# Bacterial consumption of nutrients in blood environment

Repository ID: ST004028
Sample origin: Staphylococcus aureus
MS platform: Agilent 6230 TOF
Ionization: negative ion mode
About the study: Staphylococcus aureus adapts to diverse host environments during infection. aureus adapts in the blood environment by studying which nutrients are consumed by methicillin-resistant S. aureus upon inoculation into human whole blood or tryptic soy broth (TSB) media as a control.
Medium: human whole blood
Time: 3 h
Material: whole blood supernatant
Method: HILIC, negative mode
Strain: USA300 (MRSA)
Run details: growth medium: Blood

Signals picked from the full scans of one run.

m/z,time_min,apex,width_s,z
148.027,3.67,6.3e3,78,-
229.110,3.67,6.2e3,41,-
328.185,3.69,1.7e4,68,-
626.546,3.69,1.3e4,58,-
597.098,3.69,1.2e4,16,1
617.154,3.69,1.1e4,16,-
232.938,3.69,1.1e4,29,-
607.126,3.69,1.0e4,14,-
399.945,3.69,7.4e3,37,-
717.052,3.69,7.2e3,13,-
198.069,3.69,7.1e3,43,-
230.010,3.70,1.1e4,19,-
298.088,3.70,6.2e3,23,-
183.027,3.72,8.1e3,19,-
400.913,3.72,6.9e3,10,-
202.012,3.72,6.4e3,12,-
393.169,3.72,6.3e3,28,-
383.142,3.74,8.6e3,90,-
291.914,3.74,7.1e3,6,-
168.990,3.74,6.4e3,17,-
195.039,3.75,9.2e3,12,-
172.048,3.75,8.5e3,64,-
309.990,3.75,6.6e3,30,-
264.938,3.77,1.2e4,5,-
187.013,3.77,8.4e3,9,-
1022.534,3.77,8.0e3,6,-
764.479,3.77,7.9e3,53,-
222.911,3.79,8.2e3,7,-
170.832,3.80,1.3e4,75,-
235.959,3.82,2.7e4,62,-
270.914,3.82,9.7e3,18,-
1037.986,3.82,8.6e3,18,-
219.958,3.84,3.0e4,85,-
265.143,3.84,7.1e3,25,-
92.927,3.85,1.8e4,109,-
172.835,3.85,1.3e4,84,-
255.821,3.85,1.1e4,45,-
94.924,3.87,1.2e4,118,-
369.120,3.87,1.1e4,33,-
103.001,3.87,9.0e3,106,-
336.904,3.87,7.5e3,11,-
216.921,3.89,2.5e4,60,-
238.931,3.89,1.5e4,17,-
379.151,3.89,7.8e3,17,-
118.929,3.89,7.2e3,16,-
160.966,3.90,1.1e4,12,-
195.933,3.90,9.4e3,51,-
168.836,3.90,9.1e3,71,-
277.905,3.90,6.4e3,20,-
303.921,3.92,1.5e4,49,-
236.926,3.92,9.5e3,9,-
174.969,3.92,9.3e3,8,-
267.118,3.92,8.3e3,13,-
356.889,3.92,7.8e3,6,-
201.048,3.92,7.1e3,6,-
379.086,3.94,1.1e4,17,-
162.965,3.94,8.3e3,10,-
902.523,3.94,6.9e3,37,-
241.940,3.95,2.7e4,47,-
372.897,3.95,1.9e4,19,-
288.938,3.95,1.5e4,9,-
387.114,3.95,9.5e3,16,-
270.919,3.95,9.0e3,6,-
275.928,3.95,8.6e3,11,-
242.049,3.97,2.2e4,9,-
296.893,3.97,1.6e4,46,-
840.532,3.97,1.4e4,31,1
301.071,3.97,1.2e4,68,-
235.090,3.97,7.7e3,20,-
163.964,3.97,6.4e3,41,-
278.903,3.99,1.2e4,52,-
215.918,3.99,9.7e3,58,-
378.915,3.99,9.6e3,7,-
368.907,3.99,7.5e3,9,-
255.031,4.00,1.4e4,28,-
230.008,4.00,1.1e4,19,-
160.841,4.02,1.9e4,79,-
321.914,4.02,1.5e4,42,1
160.963,4.02,1.3e4,23,-
240.935,4.02,1.1e4,46,-
451.126,4.02,6.3e3,16,-
825.546,4.02,6.2e3,30,-
193.938,4.02,6.1e3,64,-
320.917,4.04,1.1e4,41,-
525.231,4.04,8.5e3,16,-
814.515,4.04,8.2e3,31,1
270.053,4.04,7.7e3,25,-
236.091,4.04,6.8e3,28,-
183.012,4.04,6.7e3,13,-
248.042,4.04,6.7e3,9,-
162.838,4.05,1.7e4,75,-
842.540,4.05,1.2e4,36,-
275.933,4.05,1.1e4,7,-
874.490,4.05,8.6e3,30,-
387.120,4.05,6.9e3,9,-
280.105,4.05,6.7e3,22,-
276.909,4.07,3.7e4,43,-
178.942,4.07,2.4e4,89,-
301.925,4.07,2.2e4,50,-
258.916,4.07,1.6e4,51,-
